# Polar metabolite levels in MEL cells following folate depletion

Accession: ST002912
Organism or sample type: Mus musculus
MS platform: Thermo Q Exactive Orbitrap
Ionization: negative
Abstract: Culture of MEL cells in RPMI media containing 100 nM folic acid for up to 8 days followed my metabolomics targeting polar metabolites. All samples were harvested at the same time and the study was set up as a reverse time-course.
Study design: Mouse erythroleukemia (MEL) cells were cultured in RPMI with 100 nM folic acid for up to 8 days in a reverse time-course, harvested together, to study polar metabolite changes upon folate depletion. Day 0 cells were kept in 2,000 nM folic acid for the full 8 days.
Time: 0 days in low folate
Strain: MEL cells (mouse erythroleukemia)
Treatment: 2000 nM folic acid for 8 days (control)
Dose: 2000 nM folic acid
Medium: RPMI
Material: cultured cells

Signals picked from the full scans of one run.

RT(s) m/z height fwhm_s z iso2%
560 145.062 3.7e7 11 1 -
560 375.039 2.7e6 11 1 -
560 368.057 1.7e6 14 - -
560 218.067 1.7e6 9 - -
560 127.052 1.5e6 11 - -
560 393.050 1.1e6 9 - -
560 278.999 1.1e6 7 - -
560 470.062 9.9e5 11 - -
562 838.142 4.1e6 9 - -
562 123.902 1.4e6 11 - -
562 350.050 1.2e6 9 - -
565 174.018 1.3e7 32 - -
565 87.009 8.4e6 9 - -
565 175.009 3.1e6 9 - -
565 365.037 1.8e6 14 - -
565 102.020 1.1e6 14 - -
567 175.016 3.5e7 23 - -
567 359.044 2.8e7 48 - -
567 373.040 1.6e7 25 1 -
567 175.040 4.8e6 7 - -
567 71.014 2.8e6 9 - -
567 253.003 1.9e6 14 - -
567 389.014 1.5e6 27 - -
567 418.094 1.2e6 11 - -
569 175.033 3.7e7 20 - -
569 175.032 2.8e7 16 - -
569 175.035 1.4e7 14 - -
569 174.963 1.1e7 18 - -
569 175.104 9.5e6 7 - -
569 116.007 4.1e6 20 - -
569 99.009 2.3e6 20 - -
569 85.030 2.0e6 36 - -
569 86.001 1.9e6 23 - -
569 565.039 1.7e6 20 - -
571 175.014 1.2e7 23 - -
571 87.009 1.2e7 7 - -
571 174.948 1.1e7 25 - -
571 175.011 8.6e6 23 - -
571 131.047 6.5e6 16 - -
571 113.025 4.9e6 25 - -
571 175.041 4.9e6 20 - -
571 375.004 1.6e6 20 - -
574 175.025 5.9e9 18 1 1
576 351.058 4.2e8 23 1 3
576 115.004 7.8e7 25 - -
576 175.018 4.1e7 16 - -
576 175.087 1.0e7 18 - -
576 175.043 6.2e6 16 - -
576 91.745 8.4e5 11 - -
578 175.019 3.7e7 14 - -
578 358.048 6.9e6 48 - -
578 127.004 5.0e6 25 - -
578 211.002 1.8e6 9 - -
580 360.047 3.7e6 48 - -
580 613.164 2.1e6 9 - -
580 504.092 2.0e6 12 1 2
583 306.077 1.3e8 16 1 4
583 175.037 1.0e7 25 - -
583 482.110 4.4e6 14 - -
583 253.003 1.1e6 9 - -
583 272.090 9.6e5 9 - -
585 152.535 7.5e6 14 - -
585 309.081 3.2e6 16 - -
585 135.030 2.9e6 38 - -
585 71.014 1.2e6 9 - -
585 174.983 1.2e6 9 - -
587 534.124 1.7e7 11 1 5
587 665.178 3.1e6 9 - -
587 390.082 1.7e6 11 - -
587 197.007 1.3e6 7 - -
587 489.144 1.1e6 11 - -
589 358.092 4.7e6 14 1 -
589 214.049 1.8e6 11 - -
589 893.227 1.4e6 9 - -
589 717.194 1.4e6 9 - -
589 74.025 1.1e6 16 - -
589 105.020 9.5e5 50 - -
589 134.048 7.7e5 9 - -
592 244.060 2.0e7 16 1 -
592 96.970 1.3e7 11 - -
592 182.059 1.0e7 16 - -
592 102.056 8.1e6 7 1 -
592 505.145 2.7e6 10 1 2
592 168.043 1.5e6 14 - -
592 146.051 1.4e6 9 - -
592 78.959 1.3e6 14 - -
592 218.036 9.2e5 16 - -
592 152.012 9.0e5 14 - -
592 110.986 7.6e5 9 - -
592 98.967 7.2e5 45 - -
594 146.046 3.7e8 14 1 1
594 128.036 2.4e7 14 1 -
594 329.113 8.8e6 11 1 -
594 175.018 4.3e6 14 - -
594 168.028 2.2e6 16 - -
594 344.061 2.2e6 14 - -
594 152.060 2.0e6 11 - -
594 122.986 1.6e6 14 - -
594 147.043 1.4e6 11 - -
594 315.082 1.3e6 11 - -
596 278.999 1.1e6 32 - -
596 201.022 8.9e5 23 - -
596 145.987 6.4e5 11 - -
601 175.036 1.3e6 16 - -
601 267.073 5.8e5 14 - -
603 385.064 4.1e6 64 - -
603 255.234 8.0e5 249 - -
603 272.055 6.8e5 11 - -
603 84.009 6.0e5 46 - -
605 132.031 2.8e7 11 1 1
605 367.053 1.8e7 62 1 -
605 137.041 2.5e6 11 - -
605 154.013 6.7e5 14 - -
605 330.045 6.0e5 11 - -
608 426.024 8.6e6 14 1 3
608 375.039 3.3e6 41 - -
608 135.030 2.8e6 9 - -
608 393.050 1.2e6 41 - -
610 94.981 7.6e6 41 - -
610 346.057 1.1e6 16 1 -
610 123.902 6.4e5 75 - -
612 337.057 5.0e6 14 1 2
612 218.031 5.9e5 46 - -
614 313.045 6.4e5 14 - -
617 369.058 6.1e5 57 - -
619 606.077 1.9e7 14 1 6
619 302.534 6.1e6 16 2 -
619 613.144 1.3e6 16 1 6
621 117.020 6.3e6 11 1 1
621 345.024 5.8e6 11 1 3
621 168.991 5.1e6 11 1 -
621 361.019 3.2e6 11 1 -
621 391.034 1.7e6 44 - -
621 338.990 1.1e6 9 - -
621 379.030 7.0e5 11 1 -
624 258.039 3.0e6 11 1 -
626 100.986 9.8e5 39 - -
633 209.031 3.9e6 55 1 -
633 347.041 1.3e6 14 1 -
635 191.020 2.6e7 53 1 1
635 147.030 1.5e7 32 1 1
635 145.015 8.0e6 14 1 1
635 101.025 2.8e6 16 1 -
635 87.009 2.6e6 28 - -
635 383.048 2.0e6 23 1 -
635 401.059 1.1e6 21 1 -
635 409.045 1.1e6 32 1 -
635 130.023 6.5e5 37 - -
637 89.025 1.4e6 7 - -
637 99.009 1.1e6 9 - -
640 229.012 1.2e6 18 - -
642 94.981 7.1e6 23 - -
642 100.986 9.7e5 14 - -
644 96.970 4.9e6 9 - -
647 259.023 7.4e6 21 1 2
647 135.030 3.8e6 41 - -
647 165.020 6.9e5 550 - -
647 78.959 5.8e5 9 - -
649 333.060 3.7e6 14 1 3
649 309.047 1.5e6 18 1 -
651 333.028 1.4e6 14 1 -
651 168.991 1.3e6 16 - -
651 351.039 1.0e6 16 1 -
651 133.009 7.4e5 12 - -
651 194.947 6.7e5 14 - -
654 275.022 7.0e6 11 1 -
654 274.026 1.7e6 9 - -
654 349.023 1.2e6 11 1 -
654 133.009 1.1e6 14 - -
654 316.037 5.5e5 14 - -
656 133.015 1.7e8 14 1 1
656 115.004 1.3e7 14 1 1
656 317.033 2.4e6 14 1 -
656 308.993 8.8e5 11 - -
658 289.034 6.9e6 18 1 2
658 179.057 5.4e6 16 1 1
658 90.972 2.1e6 11 - -
658 236.989 8.7e5 16 - -
660 263.476 9.8e6 16 2 -
660 527.958 8.5e6 16 1 17
660 271.465 2.9e6 14 - -
660 78.959 2.8e6 16 - -
660 264.474 1.3e6 16 - -
660 278.952 9.3e5 14 - -
660 558.914 8.7e5 14 1 -
662 505.990 9.4e7 14 1 3
662 516.974 3.9e6 10 2 -
663 426.024 1.7e7 14 1 3
663 543.936 3.7e6 14 1 5
663 524.963 2.3e6 11 1 -
663 252.491 1.4e6 14 - -
663 561.949 1.0e6 14 1 -
663 346.057 9.0e5 28 - -
663 134.048 7.0e5 16 - -
663 535.949 6.3e5 14 2 -
667 94.981 6.6e6 11 - -
667 285.050 1.9e6 14 1 -
667 136.033 6.6e5 11 - -
670 402.997 2.1e6 16 1 3
672 565.050 9.3e6 16 1 5
